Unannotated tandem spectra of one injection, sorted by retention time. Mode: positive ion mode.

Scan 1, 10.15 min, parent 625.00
98.962 15% / 201.047 19% / 242.248 23% / 278.248 19% / 279.095 21% / 290.250 20% / 296.238 12% / 310.254 12% / 328.300 12% / 341.267 12% / 365.147 31% / 371.163 100% / 372.167 18% / 375.251 43% / 419.278 23% / 463.303 16% / 473.345 24% / 517.372 24% / 527.262 42% / 561.397 26% / 605.424 25% / 615.313 11%

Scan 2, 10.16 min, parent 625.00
98.962 15% / 201.047 18% / 242.249 26% / 278.249 24% / 279.094 19% / 290.248 19% / 296.238 12% / 310.253 14% / 328.300 15% / 341.268 12% / 365.146 33% / 371.163 100% / 372.167 18% / 375.251 48% / 419.277 33% / 463.303 18% / 473.345 24% / 517.372 24% / 527.262 39% / 561.398 25% / 605.425 28% / 615.316 13%

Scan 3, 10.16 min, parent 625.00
98.962 17% / 201.047 19% / 242.248 25% / 278.248 23% / 279.095 24% / 290.249 21% / 296.238 14% / 310.253 14% / 328.300 17% / 341.267 14% / 365.146 29% / 371.163 100% / 372.166 18% / 375.251 49% / 419.277 51% / 463.304 19% / 473.345 21% / 517.371 25% / 527.262 38% / 561.397 27% / 605.423 29% / 615.316 17%

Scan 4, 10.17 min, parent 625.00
98.962 20% / 201.046 23% / 242.248 19% / 278.248 23% / 279.094 25% / 290.249 26% / 310.253 15% / 328.301 17% / 341.266 13% / 365.146 29% / 371.163 100% / 372.166 15% / 375.251 46% / 419.277 72% / 420.280 16% / 463.303 24% / 473.344 21% / 517.372 28% / 527.262 37% / 561.397 27% / 605.423 29% / 615.315 21%

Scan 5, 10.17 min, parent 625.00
98.962 20% / 201.047 26% / 242.248 15% / 278.248 26% / 279.095 28% / 290.248 25% / 310.253 15% / 328.300 20% / 365.146 28% / 371.163 100% / 372.167 17% / 375.251 41% / 419.277 93% / 420.280 18% / 463.303 26% / 473.344 16% / 507.329 18% / 517.372 31% / 527.261 36% / 561.398 29% / 605.424 29% / 615.314 27%

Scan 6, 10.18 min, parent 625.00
84.960 13% / 98.961 18% / 201.047 21% / 278.248 23% / 279.094 26% / 290.248 22% / 296.237 15% / 328.300 17% / 365.147 23% / 371.163 80% / 372.167 13% / 375.250 31% / 419.277 100% / 420.281 20% / 463.303 24% / 473.345 15% / 507.330 16% / 517.371 25% / 527.262 34% / 561.398 27% / 605.422 27% / 615.314 27%

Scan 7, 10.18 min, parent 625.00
84.960 13% / 98.962 17% / 201.047 19% / 278.247 20% / 279.094 21% / 290.249 20% / 296.238 12% / 310.253 13% / 328.300 16% / 340.300 11% / 365.146 18% / 371.163 62% / 375.251 18% / 419.277 100% / 420.281 21% / 463.303 23% / 507.329 15% / 517.371 21% / 527.262 39% / 561.397 23% / 605.424 24% / 615.314 28%

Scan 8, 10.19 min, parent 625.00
98.962 16% / 201.046 18% / 258.128 10% / 278.248 18% / 279.094 20% / 290.248 17% / 296.237 11% / 310.254 11% / 328.300 14% / 340.301 10% / 365.146 14% / 371.163 48% / 375.251 15% / 419.277 100% / 420.280 21% / 463.303 27% / 507.327 14% / 517.370 15% / 527.262 38% / 561.397 19% / 605.423 21% / 615.314 25%

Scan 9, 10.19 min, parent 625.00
98.962 15% / 201.047 16% / 258.129 10% / 278.248 17% / 279.094 21% / 290.248 18% / 296.238 11% / 310.253 10% / 328.300 16% / 365.147 11% / 371.163 43% / 375.252 12% / 419.277 100% / 420.280 23% / 463.303 34% / 507.329 16% / 517.372 12% / 527.261 43% / 528.265 10% / 561.397 19% / 605.423 19% / 615.314 22%

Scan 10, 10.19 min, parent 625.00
84.960 10% / 98.962 13% / 201.047 17% / 278.249 17% / 279.095 18% / 290.249 17% / 296.238 10% / 310.253 11% / 328.300 13% / 371.164 38% / 419.277 100% / 420.281 22% / 463.303 45% / 464.307 11% / 467.205 11% / 507.329 15% / 517.371 10% / 527.262 43% / 528.265 11% / 561.397 17% / 605.423 19% / 615.314 20%

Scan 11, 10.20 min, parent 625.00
84.960 11% / 98.962 16% / 201.046 20% / 278.248 17% / 279.094 22% / 290.248 17% / 298.254 10% / 310.253 12% / 328.300 15% / 371.164 31% / 375.252 10% / 419.277 100% / 420.281 24% / 463.303 62% / 464.308 14% / 467.206 17% / 507.328 17% / 527.262 42% / 551.354 11% / 561.397 16% / 605.424 19% / 615.314 18%

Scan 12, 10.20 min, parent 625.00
84.960 10% / 98.962 16% / 187.113 11% / 201.046 21% / 278.249 18% / 279.094 22% / 290.247 17% / 296.238 11% / 310.253 11% / 328.300 14% / 371.165 31% / 419.277 100% / 420.280 22% / 463.303 76% / 464.307 19% / 467.205 27% / 507.329 19% / 527.261 36% / 551.355 10% / 561.398 13% / 605.423 21% / 615.314 17%

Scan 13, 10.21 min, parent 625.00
84.960 12% / 98.962 17% / 201.046 18% / 278.248 18% / 279.095 19% / 290.249 20% / 296.238 11% / 310.253 12% / 328.301 16% / 340.300 11% / 371.165 27% / 419.277 95% / 420.279 24% / 463.303 100% / 464.306 23% / 467.205 45% / 507.328 27% / 527.262 31% / 551.356 12% / 561.398 12% / 605.423 19% / 615.315 18%

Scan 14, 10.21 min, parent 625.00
84.960 12% / 98.961 16% / 201.046 18% / 278.248 16% / 279.094 21% / 290.248 18% / 296.238 10% / 310.253 12% / 328.300 17% / 340.301 11% / 371.165 22% / 419.276 75% / 420.280 16% / 463.303 100% / 464.306 26% / 467.205 59% / 468.209 11% / 507.328 34% / 527.262 22% / 551.354 13% / 605.423 15% / 615.314 15%

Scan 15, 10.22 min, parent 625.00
84.960 9% / 98.962 13% / 201.047 15% / 278.249 15% / 279.094 18% / 290.248 15% / 321.237 9% / 328.301 12% / 371.165 17% / 388.395 13% / 419.277 50% / 420.281 11% / 463.303 100% / 464.307 23% / 467.205 68% / 468.209 12% / 507.329 38% / 508.334 9% / 527.262 18% / 551.355 11% / 605.422 12% / 615.314 14%

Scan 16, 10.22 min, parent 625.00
98.962 13% / 201.047 16% / 278.248 14% / 279.095 18% / 290.249 15% / 296.238 9% / 321.237 9% / 327.231 10% / 328.300 12% / 371.164 15% / 388.394 31% / 419.276 36% / 463.303 100% / 464.306 25% / 467.205 80% / 468.209 14% / 507.329 46% / 508.332 11% / 527.261 18% / 551.355 14% / 605.425 9% / 615.315 12%

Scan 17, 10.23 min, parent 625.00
91.055 10% / 98.962 15% / 201.047 14% / 278.248 14% / 279.094 15% / 290.248 13% / 296.332 16% / 327.231 10% / 328.300 11% / 371.164 15% / 388.394 60% / 389.398 16% / 419.277 29% / 463.303 100% / 464.307 25% / 467.205 94% / 468.208 17% / 507.329 58% / 508.333 15% / 527.262 16% / 551.355 18% / 615.314 11%

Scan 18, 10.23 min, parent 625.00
91.054 12% / 98.962 13% / 201.046 14% / 278.248 12% / 279.094 18% / 290.247 13% / 296.331 18% / 328.300 12% / 355.080 10% / 371.164 12% / 388.394 78% / 389.398 23% / 419.277 20% / 461.190 10% / 463.303 92% / 464.307 23% / 467.205 100% / 468.208 18% / 507.329 62% / 508.333 16% / 527.260 14% / 551.355 23%

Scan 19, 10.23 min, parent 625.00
91.055 12% / 98.962 10% / 201.047 15% / 278.248 12% / 279.094 16% / 290.247 12% / 296.332 20% / 328.300 10% / 371.163 13% / 388.394 84% / 389.397 24% / 419.277 16% / 461.189 10% / 463.303 78% / 464.306 20% / 467.205 100% / 468.209 20% / 507.329 66% / 508.333 17% / 527.262 11% / 551.355 28% / 595.380 11%

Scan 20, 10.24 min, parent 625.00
91.054 11% / 98.962 12% / 201.047 13% / 278.248 12% / 279.094 15% / 290.248 12% / 296.332 17% / 328.300 10% / 355.080 10% / 371.163 15% / 388.394 74% / 389.397 21% / 419.277 14% / 463.303 65% / 464.307 16% / 467.205 100% / 468.209 21% / 483.180 11% / 507.329 70% / 508.333 19% / 551.355 34% / 595.382 15%

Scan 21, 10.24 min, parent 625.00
98.962 11% / 201.047 11% / 278.248 11% / 279.094 13% / 290.248 10% / 296.332 15% / 328.301 11% / 355.080 11% / 371.164 18% / 388.394 58% / 389.398 16% / 419.277 11% / 461.187 11% / 463.303 52% / 464.306 13% / 467.205 100% / 468.209 21% / 507.329 70% / 508.333 19% / 551.356 40% / 552.360 12% / 595.381 19%

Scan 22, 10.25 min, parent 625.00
98.962 11% / 201.047 11% / 278.248 11% / 279.094 12% / 290.247 10% / 328.300 9% / 355.080 11% / 371.163 22% / 388.394 38% / 389.397 11% / 419.277 10% / 461.188 9% / 463.302 40% / 464.306 9% / 467.205 100% / 468.208 20% / 483.178 10% / 507.329 73% / 508.332 19% / 551.355 46% / 552.358 13% / 595.381 24%

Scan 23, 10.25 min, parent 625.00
98.961 11% / 201.047 15% / 278.248 11% / 279.093 16% / 290.249 12% / 327.229 10% / 328.300 10% / 355.080 9% / 365.146 10% / 371.163 29% / 388.394 26% / 419.277 9% / 463.303 32% / 467.205 100% / 468.209 20% / 483.179 9% / 507.329 73% / 508.333 18% / 551.355 51% / 552.359 15% / 595.381 32% / 596.384 9%

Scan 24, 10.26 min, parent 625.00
98.962 11% / 201.047 14% / 278.249 11% / 279.094 14% / 290.248 11% / 327.230 12% / 328.300 10% / 355.080 10% / 365.146 12% / 371.163 37% / 388.394 17% / 461.189 9% / 463.302 26% / 467.205 100% / 468.208 19% / 483.179 8% / 507.329 69% / 508.333 18% / 551.355 58% / 552.359 16% / 595.381 40% / 596.384 12%

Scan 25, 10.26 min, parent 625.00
98.962 11% / 201.047 17% / 278.248 12% / 279.094 17% / 290.248 13% / 327.230 16% / 328.299 10% / 355.080 10% / 365.146 17% / 371.163 49% / 372.166 9% / 388.395 12% / 463.302 23% / 467.205 100% / 468.208 19% / 483.179 10% / 507.329 66% / 508.333 16% / 551.355 68% / 552.358 19% / 595.381 50% / 596.384 15%

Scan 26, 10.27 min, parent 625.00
98.962 13% / 133.087 12% / 201.047 18% / 278.249 14% / 279.095 21% / 290.248 13% / 327.230 18% / 328.300 12% / 365.146 22% / 371.163 67% / 463.303 23% / 467.205 100% / 468.208 19% / 482.313 11% / 504.325 11% / 507.330 63% / 508.333 17% / 527.263 14% / 551.356 77% / 552.358 22% / 595.381 64% / 596.385 19%

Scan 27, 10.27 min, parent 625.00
98.962 16% / 133.087 14% / 201.047 24% / 278.248 16% / 279.094 23% / 290.249 17% / 327.229 19% / 328.300 14% / 365.145 29% / 371.163 86% / 372.167 16% / 463.302 22% / 467.205 100% / 468.209 18% / 482.313 16% / 504.326 15% / 507.328 53% / 527.262 16% / 551.356 83% / 552.360 21% / 595.382 78% / 596.385 24%

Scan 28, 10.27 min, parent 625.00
98.962 18% / 133.087 15% / 201.047 26% / 278.249 15% / 279.094 24% / 290.248 16% / 327.231 17% / 328.301 16% / 365.146 36% / 371.163 100% / 372.167 17% / 463.301 20% / 467.205 93% / 468.209 16% / 482.315 17% / 504.326 17% / 507.329 46% / 527.262 21% / 551.356 78% / 552.359 20% / 595.381 79% / 596.386 25%

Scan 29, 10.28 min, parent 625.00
98.962 16% / 133.087 14% / 201.047 23% / 278.248 16% / 279.094 22% / 290.249 16% / 328.300 14% / 365.146 36% / 371.163 100% / 372.167 17% / 463.301 17% / 467.205 69% / 482.313 18% / 504.326 18% / 507.328 34% / 526.340 15% / 527.263 20% / 548.352 14% / 551.355 59% / 552.357 16% / 595.381 72% / 596.385 21%

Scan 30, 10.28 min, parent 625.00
98.961 14% / 133.086 13% / 201.047 19% / 278.248 14% / 279.094 20% / 290.248 15% / 296.239 11% / 328.300 14% / 365.146 37% / 371.162 100% / 372.167 18% / 463.301 15% / 467.204 50% / 482.312 17% / 504.325 18% / 507.327 24% / 526.339 16% / 527.262 19% / 548.350 13% / 551.354 44% / 595.381 60% / 596.385 18%

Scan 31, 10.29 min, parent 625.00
98.962 16% / 133.087 15% / 201.046 20% / 278.249 14% / 279.094 24% / 290.248 14% / 298.252 11% / 328.301 14% / 365.146 35% / 371.163 100% / 372.166 19% / 463.300 13% / 467.205 39% / 482.313 18% / 504.327 19% / 507.326 23% / 526.339 15% / 527.262 17% / 548.351 13% / 551.354 33% / 595.381 51% / 596.385 15%

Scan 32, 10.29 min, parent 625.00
98.962 16% / 133.086 13% / 201.047 18% / 278.248 12% / 279.094 19% / 290.248 14% / 296.238 12% / 328.299 13% / 365.146 33% / 371.162 100% / 372.165 16% / 467.205 28% / 482.313 19% / 487.231 12% / 504.327 18% / 507.325 20% / 526.339 17% / 527.260 15% / 548.351 15% / 551.354 26% / 595.381 41% / 596.383 11%

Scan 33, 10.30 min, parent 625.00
98.962 16% / 133.086 12% / 201.047 21% / 278.248 13% / 279.095 23% / 290.248 13% / 328.300 16% / 365.145 33% / 371.162 100% / 372.166 16% / 463.293 13% / 467.205 23% / 482.314 21% / 487.233 17% / 504.326 20% / 507.327 18% / 526.340 18% / 527.262 13% / 548.352 16% / 551.354 22% / 570.366 11% / 595.380 29%

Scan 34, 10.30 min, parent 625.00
98.962 18% / 201.046 21% / 278.248 14% / 279.094 21% / 290.248 14% / 296.238 12% / 328.300 17% / 340.393 22% / 365.146 31% / 371.163 100% / 372.166 17% / 385.294 12% / 463.284 12% / 467.205 18% / 482.313 19% / 487.232 20% / 504.326 21% / 507.326 17% / 526.338 19% / 548.353 15% / 551.351 22% / 595.380 24%

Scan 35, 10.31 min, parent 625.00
98.962 18% / 201.046 23% / 278.100 13% / 279.095 28% / 290.249 16% / 296.238 14% / 328.300 18% / 340.394 36% / 365.146 33% / 371.163 100% / 372.165 17% / 385.293 17% / 438.287 13% / 460.300 13% / 467.206 13% / 482.313 19% / 487.232 28% / 504.326 21% / 526.340 20% / 548.349 14% / 551.350 21% / 595.380 22%

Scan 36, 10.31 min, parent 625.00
98.961 18% / 201.047 21% / 278.100 16% / 278.248 14% / 279.094 25% / 290.249 14% / 296.238 15% / 328.299 17% / 340.394 50% / 365.146 31% / 371.163 100% / 372.166 15% / 385.292 18% / 438.287 18% / 460.299 15% / 482.312 21% / 487.232 35% / 504.325 20% / 526.339 19% / 548.352 16% / 551.349 18% / 595.378 18%

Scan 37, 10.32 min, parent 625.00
98.962 20% / 201.047 26% / 278.101 17% / 279.095 29% / 290.248 16% / 328.300 18% / 340.394 69% / 341.267 18% / 365.146 30% / 371.163 100% / 372.167 16% / 385.293 25% / 438.288 21% / 460.299 18% / 482.312 22% / 487.233 45% / 504.326 20% / 507.318 17% / 526.341 21% / 548.353 18% / 551.347 20% / 595.380 15%

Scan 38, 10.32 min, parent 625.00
98.962 24% / 201.047 23% / 278.100 19% / 279.094 31% / 296.239 17% / 298.252 17% / 328.300 21% / 340.394 75% / 341.267 29% / 365.146 34% / 371.163 100% / 385.292 31% / 438.286 25% / 460.301 23% / 482.314 23% / 487.232 59% / 504.327 21% / 507.312 17% / 526.339 20% / 548.351 19% / 551.345 23% / 595.377 17%

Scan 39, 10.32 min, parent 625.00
98.962 26% / 201.048 28% / 278.100 20% / 279.095 36% / 296.237 18% / 328.300 22% / 340.394 78% / 341.267 44% / 341.399 19% / 355.282 18% / 365.147 29% / 371.163 100% / 372.168 17% / 385.292 38% / 438.286 32% / 438.789 17% / 460.300 24% / 482.313 24% / 487.232 67% / 504.326 19% / 526.339 20% / 548.352 17%

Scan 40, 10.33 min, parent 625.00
98.962 28% / 201.047 30% / 278.101 19% / 279.096 35% / 290.249 21% / 296.239 17% / 298.252 19% / 328.300 24% / 340.394 73% / 341.267 61% / 355.282 22% / 365.146 29% / 371.163 100% / 385.293 47% / 438.287 46% / 460.301 30% / 463.301 20% / 482.313 20% / 487.233 84% / 504.327 22% / 526.339 22% / 548.352 18%

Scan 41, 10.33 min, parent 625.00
98.962 29% / 201.047 31% / 278.101 19% / 279.095 36% / 290.249 19% / 328.300 23% / 340.394 66% / 341.267 72% / 344.332 19% / 355.283 26% / 365.146 26% / 371.163 97% / 376.318 26% / 385.292 54% / 438.287 52% / 438.789 27% / 460.300 32% / 463.298 25% / 482.314 24% / 487.233 100% / 504.326 23% / 526.340 21%

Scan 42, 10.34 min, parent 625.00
98.962 28% / 201.046 29% / 279.094 33% / 290.249 20% / 296.237 19% / 298.253 21% / 328.301 22% / 340.395 59% / 341.267 67% / 355.282 28% / 365.146 20% / 371.163 85% / 376.318 32% / 385.292 59% / 438.287 57% / 438.790 30% / 460.300 30% / 463.302 21% / 479.263 24% / 482.312 19% / 487.232 100% / 526.338 19%

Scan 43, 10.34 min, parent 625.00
98.962 31% / 201.047 30% / 279.095 34% / 296.239 18% / 316.301 21% / 328.300 23% / 340.394 48% / 341.267 66% / 355.282 28% / 365.146 18% / 371.163 73% / 376.317 33% / 385.292 64% / 438.288 63% / 438.790 30% / 460.300 29% / 463.300 22% / 479.263 35% / 482.312 18% / 487.233 100% / 488.238 18% / 503.206 17%

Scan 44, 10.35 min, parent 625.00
98.962 30% / 201.047 29% / 278.248 16% / 279.095 35% / 290.247 18% / 316.300 22% / 328.299 21% / 340.300 17% / 340.394 33% / 341.267 60% / 355.282 25% / 371.163 59% / 376.317 26% / 385.292 69% / 399.275 22% / 438.288 70% / 438.789 31% / 460.299 32% / 463.299 16% / 479.263 53% / 487.234 100% / 507.326 18%

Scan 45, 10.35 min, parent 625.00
98.962 31% / 201.046 31% / 278.249 17% / 279.094 34% / 290.247 19% / 296.237 18% / 316.300 18% / 328.300 23% / 340.394 29% / 341.266 54% / 355.283 24% / 371.163 54% / 376.317 21% / 385.293 86% / 399.275 32% / 438.287 75% / 438.788 36% / 460.299 28% / 479.262 68% / 487.235 100% / 488.237 17% / 507.328 17%

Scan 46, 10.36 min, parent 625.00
98.962 30% / 201.047 30% / 279.094 31% / 290.248 18% / 296.237 18% / 318.162 19% / 328.300 19% / 340.394 22% / 341.266 52% / 355.282 22% / 371.162 49% / 385.292 100% / 386.295 18% / 399.274 45% / 438.287 81% / 438.788 38% / 443.334 18% / 460.299 27% / 479.263 80% / 480.266 19% / 487.235 91% / 507.329 19%

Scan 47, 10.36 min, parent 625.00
98.961 27% / 100.077 15% / 201.046 27% / 279.095 27% / 296.237 19% / 311.255 15% / 318.163 20% / 328.300 19% / 340.301 15% / 340.395 19% / 341.267 48% / 355.283 20% / 371.163 39% / 385.292 100% / 386.295 19% / 399.275 47% / 438.287 77% / 438.789 37% / 460.300 22% / 479.262 69% / 480.266 18% / 487.236 82%

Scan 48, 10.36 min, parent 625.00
98.962 23% / 201.047 23% / 279.095 28% / 290.249 13% / 296.237 15% / 318.162 14% / 328.301 16% / 340.301 13% / 341.266 43% / 355.283 17% / 371.163 29% / 385.293 100% / 386.296 20% / 399.274 37% / 438.287 68% / 438.789 32% / 443.335 17% / 460.300 20% / 479.262 60% / 480.267 15% / 487.235 51% / 507.329 13%

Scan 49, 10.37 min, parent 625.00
84.961 12% / 98.962 21% / 201.047 21% / 279.094 24% / 290.248 12% / 296.238 16% / 318.161 12% / 328.300 18% / 340.300 13% / 341.267 41% / 355.282 21% / 371.163 24% / 385.292 100% / 386.296 20% / 399.274 34% / 438.287 74% / 438.788 34% / 443.334 16% / 460.300 18% / 479.263 53% / 480.266 14% / 487.236 47%

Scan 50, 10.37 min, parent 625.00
98.962 23% / 100.076 12% / 201.047 23% / 279.094 23% / 290.249 12% / 296.238 16% / 328.301 18% / 340.301 12% / 341.266 36% / 355.282 21% / 371.163 23% / 385.293 100% / 386.296 21% / 399.276 25% / 399.310 14% / 429.320 20% / 438.288 74% / 438.789 35% / 443.334 16% / 460.300 17% / 479.264 40% / 487.234 38%

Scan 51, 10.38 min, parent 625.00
98.962 26% / 186.186 16% / 201.046 22% / 279.095 25% / 290.248 13% / 296.237 16% / 328.299 17% / 341.267 37% / 355.282 23% / 371.163 22% / 385.292 100% / 386.296 19% / 399.307 19% / 429.318 35% / 438.287 77% / 438.788 37% / 443.300 18% / 443.335 14% / 460.298 14% / 479.262 32% / 487.232 28% / 487.358 13%

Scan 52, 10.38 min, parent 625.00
98.962 25% / 186.186 21% / 201.046 25% / 279.094 29% / 290.249 14% / 296.237 18% / 311.251 15% / 328.300 18% / 341.267 34% / 355.282 31% / 371.162 20% / 385.292 100% / 386.296 18% / 399.307 21% / 429.319 58% / 438.287 90% / 438.788 41% / 443.301 33% / 460.301 15% / 479.263 25% / 487.233 22% / 487.359 16%

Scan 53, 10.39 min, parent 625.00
98.962 28% / 186.186 30% / 201.047 29% / 279.094 32% / 296.239 23% / 311.252 19% / 328.300 23% / 341.267 30% / 355.282 35% / 371.163 22% / 376.318 15% / 385.292 100% / 386.295 19% / 399.308 25% / 429.319 94% / 430.321 18% / 438.287 99% / 438.789 44% / 443.303 60% / 479.263 20% / 487.232 15% / 487.359 17%

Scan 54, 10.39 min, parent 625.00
98.961 25% / 186.185 23% / 201.047 25% / 279.094 23% / 290.248 12% / 296.238 15% / 298.253 13% / 311.251 15% / 328.300 18% / 341.266 19% / 355.282 28% / 371.164 16% / 376.319 12% / 385.292 84% / 386.297 18% / 399.308 21% / 429.319 100% / 430.322 23% / 438.287 79% / 438.788 38% / 443.302 61% / 487.357 14%

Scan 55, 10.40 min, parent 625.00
98.962 20% / 186.185 19% / 201.046 21% / 279.094 20% / 292.264 11% / 296.238 15% / 311.250 16% / 328.300 16% / 341.266 14% / 355.282 25% / 371.164 14% / 385.292 76% / 386.297 14% / 399.307 20% / 429.318 100% / 430.322 23% / 438.287 75% / 438.789 33% / 443.301 55% / 444.304 11% / 473.344 16% / 487.359 13%

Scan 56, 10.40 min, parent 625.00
98.962 19% / 186.186 12% / 201.047 20% / 279.095 21% / 296.237 13% / 298.254 10% / 311.254 12% / 328.300 15% / 355.282 23% / 371.164 11% / 385.292 67% / 386.295 11% / 399.308 17% / 429.318 100% / 430.322 22% / 438.288 67% / 438.789 31% / 443.303 47% / 443.341 10% / 473.345 23% / 487.359 13% / 531.388 11%

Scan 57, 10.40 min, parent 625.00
84.960 10% / 98.962 18% / 201.047 18% / 279.094 18% / 292.264 9% / 296.238 12% / 310.254 9% / 311.253 14% / 328.299 15% / 355.284 21% / 385.293 67% / 386.297 13% / 399.310 18% / 429.319 100% / 430.322 21% / 438.288 57% / 438.789 28% / 443.303 39% / 443.338 12% / 473.345 32% / 487.358 14% / 561.396 9%

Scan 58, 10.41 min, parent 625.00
84.960 10% / 98.962 20% / 100.076 10% / 201.047 18% / 279.094 20% / 296.237 12% / 311.252 13% / 328.299 14% / 355.282 18% / 371.164 11% / 385.293 66% / 386.297 13% / 399.308 21% / 429.319 100% / 430.322 22% / 438.287 64% / 438.789 29% / 443.302 24% / 443.336 17% / 473.345 46% / 487.362 13% / 561.399 11%

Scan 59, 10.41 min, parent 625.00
98.962 19% / 201.047 19% / 279.094 19% / 296.238 13% / 311.251 14% / 328.299 14% / 355.282 19% / 385.292 61% / 386.296 12% / 399.308 22% / 429.319 100% / 430.321 20% / 438.287 59% / 438.789 25% / 443.300 15% / 443.332 21% / 473.345 57% / 474.348 13% / 487.320 15% / 487.363 12% / 517.372 12% / 561.398 11%

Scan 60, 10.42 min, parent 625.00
98.962 20% / 201.047 18% / 279.094 20% / 296.239 15% / 309.205 14% / 310.253 11% / 311.253 13% / 328.300 14% / 355.281 19% / 385.292 54% / 399.308 27% / 429.319 100% / 430.322 21% / 438.287 53% / 438.788 25% / 443.333 28% / 473.345 73% / 474.349 15% / 487.328 35% / 517.371 20% / 531.387 13% / 561.397 12%

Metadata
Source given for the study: cover crops
Material: root exudate
Setting: hydroponic
Method: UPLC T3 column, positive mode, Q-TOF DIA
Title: CoverCrop RootExudates LCMS/MS DIA
Repository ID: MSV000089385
